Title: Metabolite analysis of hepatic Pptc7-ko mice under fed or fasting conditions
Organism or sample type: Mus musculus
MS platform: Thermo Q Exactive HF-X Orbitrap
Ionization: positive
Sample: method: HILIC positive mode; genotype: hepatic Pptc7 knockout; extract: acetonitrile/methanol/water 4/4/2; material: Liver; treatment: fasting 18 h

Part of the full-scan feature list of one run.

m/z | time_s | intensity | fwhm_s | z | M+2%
566.322 | 478 | 7.6e5 | 3 | - | -
165.106 | 478 | 4.8e5 | 4 | - | -
329.007 | 478 | 4.3e5 | 8 | 1 | -
426.987 | 478 | 3.9e5 | 8 | - | -
223.008 | 478 | 3.4e5 | 18 | - | -
420.970 | 478 | 3.1e5 | 8 | - | -
433.004 | 478 | 3.0e5 | 9 | - | -
297.991 | 478 | 2.7e5 | 11 | - | -
293.106 | 478 | 2.5e5 | 4 | - | -
379.994 | 478 | 2.5e5 | 9 | - | -
99.092 | 478 | 9.6e5 | 7 | - | -
72.081 | 478 | 3.1e5 | 7 | - | -
482.361 | 479 | 2.8e5 | 4 | - | -
124.087 | 480 | 1.1e6 | 3 | 1 | -
229.191 | 480 | 1.1e6 | 8 | 1 | -
338.230 | 480 | 5.4e5 | 4 | - | -
88.087 | 480 | 4.7e5 | 4 | - | -
130.159 | 480 | 3.6e5 | 34 | - | -
339.017 | 480 | 2.9e5 | 11 | - | -
244.954 | 480 | 2.6e5 | 6 | - | -
83.061 | 480 | 3.1e6 | 120 | - | -
464.337 | 480 | 9.5e5 | 3 | 1 | -
101.071 | 480 | 7.4e5 | 11 | - | -
708.511 | 480 | 5.8e5 | 4 | 1 | -
263.175 | 480 | 4.5e5 | 5 | - | -
220.137 | 480 | 4.4e5 | 3 | - | -
492.368 | 480 | 3.3e5 | 3 | - | -
388.306 | 481 | 2.5e6 | 5 | 1 | -
427.361 | 481 | 1.4e6 | 9 | - | -
466.353 | 481 | 1.4e6 | 5 | 1 | -
462.321 | 481 | 1.3e6 | 3 | - | -
121.975 | 481 | 7.5e5 | 9 | - | -
396.311 | 481 | 7.0e5 | 10 | 1 | -
382.259 | 481 | 5.4e5 | 3 | - | -
319.136 | 481 | 5.3e5 | 6 | - | -
288.290 | 481 | 4.9e5 | 52 | - | -
490.353 | 481 | 4.6e5 | 3 | - | -
196.865 | 481 | 4.0e5 | 8 | - | -
174.149 | 481 | 3.8e5 | 7 | - | -
73.077 | 481 | 3.5e5 | 4 | - | -
197.960 | 481 | 3.3e5 | 5 | - | -
370.259 | 481 | 3.3e5 | 3 | - | -
216.940 | 481 | 3.2e5 | 7 | - | -
97.076 | 481 | 2.9e5 | 19 | - | -
323.040 | 481 | 2.8e5 | 14 | - | -
216.981 | 481 | 2.6e5 | 9 | - | -
238.987 | 481 | 2.4e5 | 5 | - | -
80.948 | 481 | 2.1e6 | 9 | - | -
124.087 | 481 | 1.3e6 | 4 | 1 | -
82.945 | 481 | 8.1e5 | 9 | - | -
96.922 | 481 | 5.7e5 | 9 | - | -
184.073 | 481 | 4.3e5 | 5 | - | -
214.943 | 481 | 4.2e5 | 8 | - | -
198.862 | 481 | 3.7e5 | 9 | - | -
123.972 | 481 | 2.8e5 | 9 | - | -
69.045 | 481 | 2.7e5 | 10 | - | -
438.321 | 482 | 1.6e6 | 4 | 1 | -
198.011 | 483 | 1.3e6 | 7 | 1 | -
167.154 | 483 | 1.2e6 | 48 | - | -
302.233 | 483 | 9.0e5 | 4 | - | -
312.217 | 483 | 8.9e5 | 5 | - | -
373.314 | 483 | 8.7e5 | 10 | - | -
300.217 | 483 | 6.4e5 | 4 | - | -
149.107 | 483 | 5.9e5 | 8 | - | -
368.280 | 483 | 5.7e5 | 10 | - | -
590.322 | 483 | 3.7e5 | 3 | - | -
194.010 | 483 | 2.4e5 | 6 | - | -
314.181 | 483 | 2.3e5 | 5 | - | -
425.345 | 483 | 9.7e5 | 9 | - | -
220.118 | 483 | 6.6e5 | 6 | - | -
415.211 | 483 | 6.2e5 | 8 | 1 | -
156.984 | 483 | 6.0e5 | 7 | - | -
212.118 | 483 | 5.8e5 | 38 | - | -
713.067 | 483 | 5.1e5 | 4 | - | -
436.305 | 483 | 4.1e5 | 3 | - | -
715.064 | 483 | 3.3e5 | 3 | - | -
438.358 | 483 | 2.9e5 | 3 | - | -
137.046 | 483 | 2.9e5 | 8 | - | -
552.402 | 483 | 2.5e5 | 3 | - | -
402.348 | 483 | 2.4e5 | 9 | - | -
136.062 | 484 | 1.1e6 | 3 | 1 | -
711.070 | 484 | 3.4e5 | 3 | - | -
538.387 | 485 | 5.4e5 | 3 | - | -
200.008 | 485 | 4.2e5 | 6 | - | -
430.353 | 485 | 5.2e5 | 3 | - | -
428.337 | 485 | 3.4e5 | 4 | - | -
147.076 | 485 | 2.4e5 | 6 | - | -
398.326 | 486 | 3.0e6 | 10 | 1 | -
401.345 | 486 | 1.9e6 | 9 | - | -
370.295 | 486 | 1.7e6 | 10 | 1 | -
144.102 | 486 | 1.2e6 | 8 | - | -
118.087 | 486 | 1.1e6 | 8 | - | -
152.071 | 486 | 1.0e6 | 6 | - | -
244.263 | 486 | 3.2e5 | 51 | - | -
168.077 | 486 | 3.0e5 | 5 | - | -
432.238 | 486 | 2.5e5 | 9 | - | -
428.374 | 486 | 2.3e5 | 9 | - | -
116.107 | 487 | 2.6e6 | 3 | - | -
546.353 | 487 | 2.5e6 | 4 | 1 | -
438.321 | 487 | 2.0e6 | 2 | 1 | -
